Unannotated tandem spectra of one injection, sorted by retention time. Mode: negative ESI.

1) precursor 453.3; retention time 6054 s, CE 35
407.3	1000
435.1	38

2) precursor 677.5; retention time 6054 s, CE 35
284.5	77
309.5	145
339.5	105
395.5	805
396.8	116
477.1	151
498.2	181
550.0	121
597.2	317
598.0	128
604.0	117
609.6	214
610.3	143
611.2	99
616.2	474
616.9	250
622.3	231
632.3	1000
633.0	101
634.8	163
642.7	302
659.9	543

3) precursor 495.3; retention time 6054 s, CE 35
431.1	1000
451.1	83
457.1	37
459.3	55
476.5	67
477.4	185
478.4	104
479.3	168
480.4	107
495.4	68

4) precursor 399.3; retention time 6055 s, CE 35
171.1	75
187.1	98
295.3	86
297.4	189
311.3	77
325.3	896
327.4	131
337.3	228
339.4	175
343.4	620
345.2	683
351.6	90
353.0	327
353.7	124
355.2	185
358.1	84
362.9	321
368.5	82
380.5	109
381.4	1000
382.6	92
383.6	222

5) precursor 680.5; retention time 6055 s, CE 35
264.5	157
307.4	265
428.6	179
456.6	172
540.2	156
594.4	179
598.5	437
601.9	193
612.3	448
618.7	150
619.5	532
624.8	217
626.4	207
634.5	1000
635.8	268
636.9	215
638.7	111
644.8	302
660.0	442
662.2	434
663.0	899
680.5	120

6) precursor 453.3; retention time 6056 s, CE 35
407.4	1000
435.2	38

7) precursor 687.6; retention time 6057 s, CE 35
641.2	48
641.8	1000

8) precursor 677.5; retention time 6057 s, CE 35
312.4	85
338.4	67
347.0	65
378.7	92
396.2	144
414.5	98
435.7	97
478.0	62
492.4	80
507.6	73
592.6	102
599.7	111
624.4	413
632.4	1000
642.6	344
646.8	136
650.6	61
651.5	62
659.5	270
660.6	289
661.3	76
663.5	139

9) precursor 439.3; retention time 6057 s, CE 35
209.1	22
224.9	37
255.3	61
331.0	60
335.0	31
349.0	30
365.2	20
367.4	50
371.3	27
373.4	20
377.5	121
394.3	77
395.4	205
401.2	37
403.2	55
404.3	49
411.3	37
419.6	52
421.3	1000
422.2	31

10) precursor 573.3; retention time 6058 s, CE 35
519.4	1000
555.8	25

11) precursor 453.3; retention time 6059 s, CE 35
407.4	1000
435.3	45

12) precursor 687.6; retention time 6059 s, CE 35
641.7	1000
669.2	21

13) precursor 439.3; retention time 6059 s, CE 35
193.3	28
293.4	25
347.5	26
351.4	27
355.0	30
367.4	64
369.4	24
371.3	47
374.9	44
377.6	103
379.0	64
381.3	32
385.2	43
395.3	25
396.2	39
400.4	24
403.3	114
411.4	55
420.5	174
421.4	1000
424.6	46
433.4	26

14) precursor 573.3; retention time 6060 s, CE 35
519.5	1000
529.3	28
555.5	34

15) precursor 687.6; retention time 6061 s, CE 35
641.7	1000
669.5	22

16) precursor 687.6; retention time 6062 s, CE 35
641.9	257
642.8	1000
643.8	21
671.1	23
672.1	27

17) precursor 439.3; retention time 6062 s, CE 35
197.1	44
211.3	42
267.3	49
285.2	49
329.5	51
345.0	42
367.1	65
367.7	66
377.4	44
379.3	36
381.4	42
385.1	177
395.3	292
399.4	43
401.4	43
403.3	332
403.9	50
412.5	48
416.2	38
420.5	211
421.3	1000
422.3	127

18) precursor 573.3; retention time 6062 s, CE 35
519.5	1000
555.5	49

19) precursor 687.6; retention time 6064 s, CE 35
642.0	202
642.7	1000

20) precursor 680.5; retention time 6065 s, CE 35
219.1	114
281.0	123
295.1	263
330.4	181
470.3	150
516.9	239
549.5	125
550.6	92
605.7	425
606.7	302
610.5	119
618.6	106
626.2	266
633.7	312
634.6	586
636.6	493
642.6	155
644.1	159
644.8	149
646.0	189
649.7	125
662.5	1000

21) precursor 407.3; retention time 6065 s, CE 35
389.4	1000

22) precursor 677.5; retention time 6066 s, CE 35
255.0	127
269.4	105
302.8	183
361.4	140
395.5	1000
423.1	415
445.8	107
465.2	215
491.0	133
494.3	169
541.6	190
577.3	115
596.6	101
615.8	526
617.5	263
619.5	445
623.5	362
632.9	375
633.7	162
641.9	197
659.6	533
674.6	110

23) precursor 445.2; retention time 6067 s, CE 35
156.1	43
250.0	41
278.4	46
329.4	47
353.3	48
354.4	68
373.5	53
381.1	1000
387.4	49
388.5	353
389.4	83
390.4	76
399.3	65
400.3	134
401.3	139
407.4	107
408.5	333
409.4	193
413.4	162
426.2	106
427.1	163
429.3	129

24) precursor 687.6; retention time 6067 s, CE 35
641.9	254
642.8	1000

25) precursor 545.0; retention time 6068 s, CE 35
341.4	30
481.0	1000
483.4	33
490.9	36
491.5	21
499.3	163
500.3	211
501.2	148
526.4	28
527.5	79
530.7	25

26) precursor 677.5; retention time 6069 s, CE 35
280.3	116
395.4	630
411.9	118
461.0	140
522.9	159
587.8	281
593.1	328
604.2	278
608.9	117
613.0	334
617.6	184
623.6	232
626.6	151
631.7	109
632.4	131
639.6	158
640.6	204
641.7	1000
643.5	127
658.9	164
659.9	853
660.7	147

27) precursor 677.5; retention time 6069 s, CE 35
269.9	236
396.5	220
410.9	381
479.4	684
483.4	185
509.4	196
532.4	350
559.6	219
565.8	172
573.8	181
581.6	225
591.8	281
603.5	323
605.8	208
617.6	954
619.9	189
621.5	234
625.4	196
633.3	1000
635.4	627
661.5	779
663.5	431

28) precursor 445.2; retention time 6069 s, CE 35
231.2	54
335.2	74
337.2	86
339.4	56
353.2	155
354.5	65
355.5	50
372.5	55
381.0	1000
387.3	163
388.4	269
389.6	157
400.9	157
401.6	72
407.4	176
408.4	487
409.2	283
413.4	169
426.3	213
427.3	120
429.1	61
439.3	103

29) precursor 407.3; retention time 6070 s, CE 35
389.3	1000

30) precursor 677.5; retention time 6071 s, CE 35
293.4	211
337.7	359
348.3	306
377.5	249
395.3	949
423.1	314
474.2	270
580.4	312
586.0	343
587.7	215
593.2	230
595.6	221
613.0	318
613.6	468
631.2	572
631.8	312
633.8	518
639.5	311
641.9	412
659.0	500
659.7	1000
660.6	220

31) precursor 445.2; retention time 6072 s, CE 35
202.8	40
209.1	43
297.1	62
335.3	46
339.3	34
353.5	55
354.6	79
355.4	62
373.5	36
381.1	1000
387.4	66
388.4	207
389.4	186
390.7	68
400.4	65
401.3	77
407.3	159
408.4	168
409.4	198
413.1	85
426.7	78
427.5	160

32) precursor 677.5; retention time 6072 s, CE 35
271.5	194
395.3	131
397.6	94
447.8	113
465.5	94
484.1	131
563.6	254
565.6	97
598.0	207
599.9	115
605.7	237
609.2	93
617.5	357
620.3	234
621.0	226
625.5	244
633.5	529
635.2	233
643.3	404
647.6	100
661.6	1000
662.3	170

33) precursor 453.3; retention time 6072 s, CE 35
407.5	156
408.4	1000
435.5	26
436.2	35

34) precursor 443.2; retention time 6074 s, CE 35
242.3	75
255.2	40
295.3	40
326.3	39
335.4	227
337.5	62
347.3	109
348.2	91
353.4	411
355.3	59
381.2	84
387.3	1000
388.3	114
389.3	379
397.3	41
398.4	111
399.4	320
405.0	39
407.3	806
415.5	92
424.2	129
425.1	199

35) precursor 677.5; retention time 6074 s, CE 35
395.4	254
396.7	184
415.5	164
427.5	185
443.3	179
589.6	515
598.3	165
605.9	304
611.9	197
616.9	217
619.7	299
621.2	372
623.4	187
625.4	522
631.4	246
633.3	1000
634.9	151
643.7	447
645.9	185
660.4	160
661.5	965
672.1	228

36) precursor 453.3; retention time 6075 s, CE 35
407.3	312
408.4	1000
435.2	30
436.0	63

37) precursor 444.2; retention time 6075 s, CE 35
197.3	51
241.7	58
316.4	60
337.2	70
338.1	73
354.2	51
356.4	67
369.5	72
371.8	54
387.5	1000
388.4	437
389.5	332
390.4	97
399.3	235
400.5	125
402.6	55
407.5	503
408.4	272
417.4	63
425.3	230
426.4	238
429.5	61

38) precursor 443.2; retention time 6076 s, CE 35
187.0	55
207.2	56
277.4	113
293.0	111
295.1	75
335.3	141
337.4	112
341.3	93
353.4	331
355.0	111
359.3	59
382.5	51
387.3	842
389.3	237
396.4	95
398.4	89
399.5	303
401.3	52
406.3	122
407.4	1000
424.3	158
425.3	455

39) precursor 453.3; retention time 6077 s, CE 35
407.3	77
408.4	1000
435.5	35
436.3	41

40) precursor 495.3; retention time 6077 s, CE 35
375.3	21
423.4	34
431.1	1000
433.5	37
437.5	31
450.7	45
459.4	35
476.4	82
477.4	279
478.3	46
479.3	95
480.4	43
495.5	30

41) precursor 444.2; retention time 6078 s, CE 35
151.0	150
163.0	55
201.1	79
203.4	62
278.9	65
282.6	63
335.1	74
353.3	138
372.1	59
385.0	62
387.5	1000
388.4	563
389.4	182
390.1	80
399.9	383
400.6	75
407.5	327
408.4	190
409.4	97
413.3	115
425.6	270
426.5	256

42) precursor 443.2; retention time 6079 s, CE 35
233.3	55
245.3	64
291.2	52
335.3	94
339.5	63
353.3	326
355.2	62
357.3	80
369.5	95
371.4	57
381.5	289
383.4	66
387.4	1000
389.2	331
396.8	91
398.2	219
399.4	256
407.3	747
411.2	61
415.5	54
424.7	332
425.5	239

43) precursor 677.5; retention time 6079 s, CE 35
337.6	207
348.1	92
352.6	108
395.6	416
463.7	311
465.4	211
530.6	117
536.6	95
558.5	138
580.5	101
586.5	186
593.9	109
595.8	103
604.4	132
611.4	237
616.9	175
618.7	174
632.4	1000
635.2	273
642.5	406
660.0	320
660.9	501

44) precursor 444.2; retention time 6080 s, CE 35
143.2	42
171.2	44
237.6	50
285.4	52
325.4	43
354.1	42
355.6	123
383.6	53
387.4	1000
388.4	662
389.4	215
390.6	38
397.6	58
399.3	82
400.4	143
407.5	343
408.4	196
416.5	97
425.4	508
426.2	157
428.4	96
439.7	51

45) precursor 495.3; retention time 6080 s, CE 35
242.1	22
431.1	1000
433.6	36
450.7	40
451.5	37
457.3	34
458.4	22
459.4	23
477.4	324
478.4	66
479.2	103
480.2	45
495.4	65

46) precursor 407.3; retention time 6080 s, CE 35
389.3	1000

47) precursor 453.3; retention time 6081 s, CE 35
407.4	1000
435.3	31

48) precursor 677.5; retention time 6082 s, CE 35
257.3	130
298.5	119
335.2	86
395.4	1000
396.4	667
448.2	84
495.6	175
597.9	284
600.7	84
602.1	78
605.6	104
615.8	419
622.9	121
626.8	103
632.4	924
633.4	140
634.8	630
642.2	201
642.8	247
659.6	415
660.4	318
661.7	642

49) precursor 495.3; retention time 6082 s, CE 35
231.0	20
431.0	1000
433.7	73
449.3	55
451.3	49
457.4	25
459.4	40
476.5	42
477.4	245
478.6	101
479.4	126
480.4	65
495.2	46

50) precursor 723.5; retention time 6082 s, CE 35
253.4	130
297.4	1000
314.9	201
339.3	156
365.0	144
387.4	805
401.5	97
476.6	136
499.8	95
513.3	154
551.7	100
640.7	188
661.0	105
667.7	134
677.4	391
679.7	129
689.0	132
697.3	98
704.5	180
705.5	374
706.2	225
723.3	273

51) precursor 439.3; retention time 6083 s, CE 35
254.1	106
329.3	109
347.3	665
351.4	120
353.5	312
357.4	167
361.6	118
373.0	98
379.4	202
381.5	126
383.4	104
387.3	291
395.1	782
396.7	179
397.4	305
403.3	134
405.3	114
409.5	174
413.7	141
415.1	115
422.3	292
423.1	1000

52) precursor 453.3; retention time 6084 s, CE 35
407.4	1000
435.3	38

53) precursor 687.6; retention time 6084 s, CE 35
641.7	1000

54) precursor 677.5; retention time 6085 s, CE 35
395.4	457
396.5	334
398.2	175
479.3	109
546.9	138
597.5	151
606.2	111
614.7	175
615.8	220
616.9	131
617.9	231
618.6	106
624.1	146
632.1	1000
633.8	273
641.6	198
642.6	128
650.9	194
660.1	142
660.8	156
661.4	98
662.5	226

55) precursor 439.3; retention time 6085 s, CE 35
141.1	38
149.0	100
157.0	60
191.2	56
239.2	63
281.2	43
309.5	118
331.3	125
349.4	219
359.4	106
366.7	85
369.4	51
377.3	123
379.5	68
381.1	160
393.4	292
395.1	503
395.8	44
396.4	69
403.2	369
421.4	1000
422.3	83

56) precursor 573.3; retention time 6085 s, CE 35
519.5	1000
529.1	24
555.5	31

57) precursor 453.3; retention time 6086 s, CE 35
407.4	1000
435.2	36

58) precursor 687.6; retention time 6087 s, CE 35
641.7	1000

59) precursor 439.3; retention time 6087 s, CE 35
199.8	43
213.6	43
235.4	46
255.3	72
269.0	117
277.2	87
311.5	71
331.0	57
333.5	94
359.4	72
367.5	131
377.5	233
393.6	85
395.3	492
396.1	64
403.4	158
405.2	39
409.3	42
411.3	53
420.6	131
421.4	1000
423.4	49

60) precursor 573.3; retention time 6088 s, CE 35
519.5	1000
529.1	43
555.7	36

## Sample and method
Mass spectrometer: LTQ-FT (Thermo Fisher Scientific)
This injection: blank or medium control
Data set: LC-MS analysis of parsley
